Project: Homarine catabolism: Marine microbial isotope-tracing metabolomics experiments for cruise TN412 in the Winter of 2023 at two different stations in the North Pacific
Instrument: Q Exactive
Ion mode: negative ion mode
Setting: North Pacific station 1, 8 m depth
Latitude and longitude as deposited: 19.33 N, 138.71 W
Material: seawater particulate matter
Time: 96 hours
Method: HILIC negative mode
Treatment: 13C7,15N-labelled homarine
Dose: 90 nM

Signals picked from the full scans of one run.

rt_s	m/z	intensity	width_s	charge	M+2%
1449	155.045	1.8e5	35	-	-
1449	112.003	1.7e5	24	-	-
1449	203.057	1.3e5	16	-	-
1449	345.888	1.1e5	14	-	-
1449	239.923	7.8e4	17	-	-
1449	140.034	6.1e4	15	-	-
1449	96.044	6.0e4	20	-	-
1449	135.067	5.8e4	15	-	-
1449	198.052	5.4e4	5	-	-
1449	103.039	4.1e4	8	-	-
1450	140.046	4.2e5	52	-	-
1450	100.003	2.9e5	22	-	-
1450	112.039	2.2e5	34	-	-
1450	153.030	2.1e5	20	-	-
1450	97.003	2.0e5	36	-	-
1450	151.050	2.0e5	42	-	-
1450	87.019	2.0e5	20	-	-
1450	114.985	1.2e5	15	-	-
1450	504.835	1.0e5	11	-	-
1450	190.073	9.3e4	24	-	-
1450	181.072	8.2e4	10	-	-
1450	166.025	6.9e4	30	-	-
1450	176.057	6.7e4	20	-	-
1450	230.068	6.6e4	7	-	-
1450	88.039	6.0e4	7	-	-
1450	192.077	5.9e4	24	-	-
1450	143.035	5.7e4	12	-	-
1450	138.038	5.7e4	8	-	-
1451	451.852	9.2e4	9	-	-
1451	218.068	9.0e4	33	-	-
1451	214.078	8.0e4	6	-	-
1451	365.884	7.9e4	9	-	-
1451	144.019	4.3e4	8	-	-
1451	61.037	4.1e4	5	-	-
1452	133.040	2.6e5	61	-	-
1452	117.020	9.3e4	7	-	-
1452	154.025	9.1e4	20	-	-
1452	115.029	8.3e4	24	-	-
1452	165.077	8.2e4	35	-	-
1452	232.084	8.1e4	28	-	-
1452	153.066	7.9e4	29	-	-
1452	138.019	7.5e4	34	-	-
1452	96.027	6.8e4	10	-	-
1452	119.035	6.8e4	8	-	-
1452	99.008	6.1e4	34	-	-
1452	83.032	5.1e4	21	-	-
1453	156.942	2.7e5	18	-	-
1453	167.057	9.7e4	23	-	-
1453	190.062	9.4e4	12	-	-
1453	206.068	5.0e4	9	-	-
1454	125.071	6.7e4	11	-	-
1454	164.082	6.5e4	31	-	-
1454	191.094	5.4e4	7	-	-
1454	727.761	5.0e4	4	-	-
1454	220.950	4.7e4	5	-	-
1454	118.004	4.6e4	16	-	-
1455	182.057	1.4e5	32	-	-
1455	107.037	7.3e4	8	-	-
1455	110.043	2.9e5	54	-	-
1455	76.003	2.3e5	37	-	-
1455	142.962	2.2e5	17	-	-
1455	187.062	2.1e5	23	-	-
1455	167.046	1.6e5	22	-	-
1455	177.041	1.4e5	32	-	-
1455	132.019	1.3e5	23	-	-
1455	144.056	1.2e5	9	-	-
1455	61.027	9.2e4	36	-	-
1455	99.027	9.0e4	23	-	-
1455	159.030	8.8e4	32	-	-
1455	220.084	8.4e4	15	-	-
1455	134.071	8.2e4	48	-	-
1455	189.041	7.7e4	25	-	-
1455	207.088	6.9e4	20	-	-
1455	142.040	6.6e4	20	-	-
1456	114.019	4.1e5	39	-	-
1456	193.073	2.2e5	34	-	-
1456	222.915	2.2e5	14	-	-
1456	92.049	2.0e5	55	-	-
1456	165.041	1.6e5	10	-	-
1456	143.045	1.4e5	19	-	-
1456	85.028	1.3e5	43	-	-
1456	120.971	9.3e4	21	-	-
1456	266.929	9.0e4	6	-	-
1457	378.874	3.7e5	18	-	-
1457	590.807	1.6e5	4	-	-
1457	99.055	8.8e4	25	-	-
1458	123.019	4.4e5	30	-	-
1458	123.055	4.0e5	90	-	-
1458	94.029	3.8e5	56	-	-
1458	87.008	2.0e5	41	-	-
1458	696.771	1.8e5	5	-	-
1458	149.054	8.5e4	37	-	-
1459	98.035	3.3e5	40	-	-
1459	149.046	3.3e5	42	-	-
1459	110.024	3.1e5	27	-	-
1459	141.030	3.0e5	47	-	-
1459	84.008	3.0e5	41	-	-
1459	67.029	3.0e5	38	-	-
1459	94.004	2.9e5	17	-	-
1459	248.928	2.7e5	17	-	-
1459	126.019	2.2e5	7	-	-
1459	101.035	2.2e5	21	-	-
1459	135.030	2.1e5	38	-	-
1459	115.039	2.1e5	31	-	-
1459	102.019	2.1e5	18	-	-
1459	112.003	2.0e5	8	-	-
1459	135.055	1.7e5	34	-	-
1459	104.024	1.6e5	23	-	-
1459	85.040	1.5e5	30	-	-
1459	109.003	1.5e5	5	-	-
1459	89.023	1.2e5	25	-	-
1460	120.019	3.0e5	36	-	-
1460	135.019	2.3e5	35	-	-
1460	173.046	2.2e5	35	-	-
1460	100.039	2.0e5	32	-	-
1460	124.014	1.3e5	16	-	-
1461	458.859	2.7e5	15	-	-
1461	262.908	1.7e5	10	-	-
1461	780.745	1.7e5	9	-	-
1461	162.030	1.3e5	38	-	-
1462	85.003	4.6e5	33	-	-
1462	524.830	3.8e5	41	-	-
1462	73.028	3.3e5	69	-	-
1462	674.777	2.4e5	7	-	-
1462	622.297	2.3e5	6	-	-
1462	443.354	2.1e5	7	-	-
1462	96.056	1.6e5	7	-	-
1463	344.878	2.0e5	17	-	-
1463	237.932	1.9e5	10	-	-
1463	328.879	1.7e5	12	-	-
1464	376.882	3.0e5	9	-	-
1464	189.078	2.1e5	8	-	-
1464	128.034	1.7e5	30	-	-
1464	214.081	1.6e5	29	-	-
1465	311.892	2.5e5	13	-	-
1465	177.947	2.0e5	7	-	-
1465	82.974	1.4e5	6	-	-
1466	337.390	4.0e5	34	-	-
1466	190.943	3.9e5	32	-	-
1466	61.017	3.4e5	7	-	-
1466	463.351	3.0e5	17	-	-
1466	354.892	1.9e5	7	-	-
1466	304.902	3.7e5	10	-	-
1466	61.017	3.1e5	5	-	-
1466	337.888	3.1e5	13	-	-
1466	443.853	2.8e5	5	-	-
1466	364.874	2.8e5	14	-	-
1466	313.918	2.6e5	31	-	-
1466	417.856	1.7e5	13	-	-
1466	314.918	1.5e5	5	-	-
1467	171.960	4.2e5	36	-	-
1467	410.867	3.5e5	37	-	-
1467	357.386	3.4e5	37	-	-
1467	549.318	3.4e5	26	-	-
1467	357.884	3.2e5	25	-	-
1467	724.764	2.4e5	9	-	-
1468	145.983	3.8e5	37	-	-
1468	343.896	2.4e5	9	-	-
1469	226.054	2.2e5	62	-	-
1470	390.871	3.4e5	13	-	-
1470	61.115	2.8e5	18	-	-
1470	102.989	2.3e5	32	-	-
1470	825.061	2.1e5	8	-	-
1472	833.739	4.4e5	7	-	-
1472	304.404	3.5e5	20	-	-
1472	454.853	2.9e5	15	-	-
1473	782.075	3.8e5	20	-	-
1473	730.785	3.8e5	19	-	-
1473	800.770	3.6e5	18	-	-
1473	135.030	3.3e5	8	-	-
1473	838.392	3.0e5	8	-	-
1473	178.062	2.6e5	50	-	-
1473	199.955	1.5e5	16	-	-
1475	803.069	3.5e5	17	-	-
1475	166.061	3.3e5	57	-	-
1475	94.003	2.9e5	13	-	-
1475	162.067	2.6e5	9	-	-
1475	157.123	2.5e5	32	-	-
1475	176.046	2.4e5	12	-	-
1475	85.040	2.0e5	6	-	-
1475	107.043	2.0e5	8	-	-
1475	739.427	4.3e5	8	3	-
1475	139.050	4.1e5	10	-	-
1475	463.850	4.0e5	7	-	-
1475	792.745	2.8e5	8	-	-
1475	213.073	2.7e5	23	-	-
1475	154.061	2.5e5	7	-	-
1475	139.993	2.3e5	15	-	-
1475	97.003	2.2e5	11	-	-
1475	193.073	2.1e5	7	-	-
1475	803.743	2.1e5	4	-	-
1475	129.030	2.0e5	52	-	-
1475	84.027	2.0e5	8	-	-
1476	684.108	4.4e5	20	-	-
1476	752.765	4.2e5	13	-	-
1476	822.753	4.0e5	19	-	-
1476	697.106	4.0e5	16	-	-
1476	101.035	2.2e5	6	-	-
1477	789.739	4.6e5	13	-	-
1477	84.008	3.0e5	10	-	-
